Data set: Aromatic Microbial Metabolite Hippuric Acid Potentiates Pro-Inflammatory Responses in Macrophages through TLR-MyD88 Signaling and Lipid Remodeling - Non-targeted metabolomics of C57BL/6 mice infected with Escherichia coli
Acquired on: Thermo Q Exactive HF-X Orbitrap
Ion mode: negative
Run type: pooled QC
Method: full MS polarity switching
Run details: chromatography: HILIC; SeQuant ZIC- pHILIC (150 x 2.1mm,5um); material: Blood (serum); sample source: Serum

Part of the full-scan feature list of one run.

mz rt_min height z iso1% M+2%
216.9094 11.23 3.2e5 - - -
132.9690 11.23 3.1e5 - - -
328.8440 11.23 2.8e5 - - -
290.9831 11.23 2.8e5 - - -
370.8917 11.23 2.6e5 - - -
191.0040 11.23 2.1e5 - - -
93.0346 11.25 3.7e6 - - -
246.9395 11.25 2.1e6 1 10 43
422.9038 11.25 8.2e5 - - -
131.9713 11.25 7.8e5 - - -
174.9375 11.25 4.9e5 - - -
294.9060 11.25 4.7e5 - - -
424.8994 11.25 3.8e5 - - -
89.9257 11.25 3.3e5 - - -
156.9497 11.25 2.4e5 - - -
426.8114 11.25 2.4e5 - - -
392.8612 11.25 2.1e5 - - -
326.8456 11.25 2.1e5 - - -
107.9263 11.25 2.1e5 - - -
68.2319 11.25 2.0e5 - - -
103.0400 11.25 2.0e5 - - -
195.9268 11.27 1.2e6 - - -
176.9168 11.27 1.2e6 - - -
274.9201 11.27 1.1e6 - - -
87.0088 11.27 9.9e5 - - -
234.9396 11.27 6.4e5 - - -
406.8407 11.27 5.9e5 - - -
230.9997 11.27 5.0e5 - - -
160.9391 11.27 3.6e5 - - -
106.9284 11.27 3.6e5 - - -
202.9498 11.27 3.5e5 - - -
388.9534 11.27 2.3e5 - - -
214.9868 11.27 2.2e5 - - -
408.8361 11.27 2.1e5 - - -
147.0299 11.29 4.9e5 - - -
624.8531 11.29 4.3e5 - - -
217.0161 11.29 2.9e5 - - -
191.0417 11.30 3.9e5 - - -
191.0279 11.30 3.5e5 - - -
403.8324 11.30 2.2e5 - - -
84.0091 11.32 4.0e6 - - -
96.9694 11.32 2.4e6 - - -
87.0088 11.32 7.3e5 - - -
470.8699 11.32 2.6e5 - - -
174.9525 11.34 1.3e6 - - -
196.8853 11.34 3.9e5 - - -
294.9936 11.34 2.8e5 - - -
94.9903 11.36 2.0e6 - - -
96.9774 11.36 2.9e5 - - -
191.0400 11.36 2.8e5 - - -
366.9839 11.40 6.7e5 - - -
174.9428 11.40 2.3e5 - - -
96.9696 11.42 2.6e6 - - -
174.9388 11.42 4.5e5 - - -
174.9687 11.42 2.7e5 - - -
156.9499 11.43 3.1e5 - - -
174.9637 11.45 3.5e5 - - -
174.9531 11.47 1.8e6 - - -
75.0087 11.47 5.0e5 - - -
174.9756 11.47 3.6e5 - - -
174.9439 11.47 2.8e5 - - -
147.0298 11.47 2.8e5 - - -
174.9704 11.47 2.5e5 - - -
154.9656 11.49 9.8e5 - - -
175.0245 11.49 5.7e5 - - -
111.0087 11.51 3.7e6 - - -
813.7957 11.51 2.1e5 - - -
214.9368 11.53 2.9e6 - - -
87.0088 11.53 4.1e5 - - -
174.9768 11.53 2.3e5 - - -
78.9591 11.55 3.1e6 - - -
94.9905 11.55 1.7e6 - - -
174.9521 11.55 1.4e6 - - -
261.0075 11.55 5.6e5 1 10 -
205.0354 11.55 4.8e5 - - -
87.7312 11.55 3.0e5 - - -
902.7599 11.55 2.4e5 - - -
436.9719 11.55 2.3e5 - - -
350.9080 11.55 2.3e5 - - -
219.1755 11.57 3.9e6 - - -
87.0452 11.57 9.1e5 1 5 -
78.9589 11.58 2.8e6 - - -
305.8756 11.58 2.2e5 - - -
174.9383 11.62 3.5e5 - - -
612.7589 11.62 3.0e5 - - -
528.8895 11.62 2.8e5 - - -
101.0244 11.64 6.6e5 - - -
200.9532 11.64 5.8e5 - - -
156.9506 11.64 2.9e5 - - -
87.7321 11.64 2.3e5 - - -
790.8331 11.64 2.1e5 - - -
192.0231 11.66 3.4e6 - - -
96.9696 11.66 2.1e6 - - -
143.1077 11.66 1.8e6 - - -
448.8981 11.66 2.2e5 - - -
174.9523 11.68 1.2e6 - - -
191.0150 11.68 4.4e5 - - -
138.0196 11.70 2.7e6 - - -
527.8888 11.70 2.4e5 - - -
601.6994 11.70 2.2e5 2 68 -
724.8182 11.72 2.8e5 - - -
173.0093 11.73 1.8e6 1 6 -
116.9285 11.73 1.3e6 - - -
115.0764 11.73 1.3e6 - - -
231.9922 11.73 7.2e5 - - -
147.0299 11.73 3.2e5 - - -
174.9650 11.73 2.4e5 - - -
386.0337 11.75 1.7e6 1 9 7
601.1977 11.75 4.1e5 - - -
154.9987 11.75 3.4e5 - - -
534.8711 11.75 3.4e5 - - -
400.4624 11.75 2.8e5 3 46 -
727.7974 11.75 2.2e5 - - -
138.0196 11.77 2.5e6 - - -
143.1077 11.77 1.9e6 - - -
344.3197 11.77 9.6e5 - - -
326.8456 11.77 5.0e5 2 42 -
343.3219 11.77 2.1e5 - - -
345.3179 11.77 2.0e5 - - -
174.9664 11.77 2.0e5 - - -
219.1756 11.79 4.0e6 - - -
96.9697 11.79 2.2e6 - - -
116.9285 11.79 1.4e6 - - -
174.9636 11.79 3.1e5 - - -
91.0221 11.81 2.0e6 - - -
121.0295 11.81 1.5e6 - - -
343.8212 11.81 3.2e5 - - -
192.0232 11.83 2.8e6 - - -
157.1234 11.83 2.0e6 - - -
143.1078 11.83 1.7e6 - - -
94.9903 11.83 1.3e6 - - -
174.9527 11.83 1.2e6 - - -
156.9423 11.83 2.9e5 - - -
350.9082 11.83 2.1e5 - - -
726.7959 11.85 2.1e6 - - -
232.9763 11.85 1.7e6 1 9 6
246.9919 11.85 1.5e6 1 6 5
78.9589 11.87 2.3e6 - - -
174.9618 11.87 8.9e5 - - -
153.0194 11.87 4.7e5 - - -
174.9429 11.87 2.5e5 - - -
94.9903 11.88 1.3e6 - - -
171.1392 11.90 8.5e5 - - -
478.8007 11.92 3.3e5 - - -
476.8000 11.92 2.6e5 - - -
475.8012 11.92 2.3e5 - - -
162.8935 11.94 7.7e5 - - -
160.8928 11.94 5.2e5 - - -
161.8940 11.94 3.6e5 - - -
76.9700 11.94 3.2e5 - - -
164.8955 11.94 2.8e5 - - -
115.0764 11.96 1.3e6 - - -
156.8949 11.96 4.3e5 - - -
158.8931 11.96 2.7e5 - - -
350.9337 11.96 2.1e5 - - -
121.0295 11.98 1.6e6 - - -
159.8939 11.98 4.9e5 - - -
129.0193 12.00 6.4e5 - - -
96.9697 12.02 2.1e6 - - -
214.9368 12.04 2.1e6 - - -
143.1077 12.04 1.8e6 - - -
94.9904 12.04 1.1e6 - - -
138.0197 12.05 2.4e6 - - -
93.0346 12.07 3.3e6 - - -
196.9387 12.09 1.3e6 - - -
178.8843 12.09 2.4e5 - - -
350.9088 12.09 2.2e5 - - -
91.0221 12.11 2.0e6 - - -
96.9697 12.11 1.8e6 - - -
116.9285 12.11 1.6e6 - - -
174.9522 12.11 1.0e6 - - -
94.9903 12.11 9.8e5 - - -
166.0543 12.11 9.2e5 - - -
101.0608 12.13 1.0e6 - - -
170.9971 12.13 3.8e5 - - -
138.0197 12.15 2.4e6 - - -
94.9907 12.15 1.1e6 - - -
219.1756 12.17 3.9e6 - - -
143.1077 12.17 1.8e6 - - -
174.9756 12.17 3.0e5 - - -
357.9103 12.17 2.2e5 - - -
78.9591 12.19 2.1e6 - - -
276.8862 12.19 3.0e5 - - -
156.9423 12.20 2.1e5 - - -
101.0608 12.22 1.1e6 - - -
256.8716 12.22 7.5e5 - - -
352.9251 12.22 7.5e5 - - -
275.8821 12.24 1.7e6 - - -
351.9243 12.24 7.4e5 - - -
276.8805 12.24 4.1e5 - - -
84.0091 12.26 4.1e6 - - -
86.9747 12.28 3.3e6 - - -
91.0221 12.28 1.7e6 - - -
327.8398 12.28 3.8e5 2 25 -
138.0197 12.34 2.2e6 - - -
156.9437 12.34 4.8e5 - - -
87.0452 12.36 8.6e5 - - -
91.0221 12.37 1.7e6 - - -
320.0084 12.37 7.8e5 1 14 -
156.9423 12.37 2.7e5 - - -
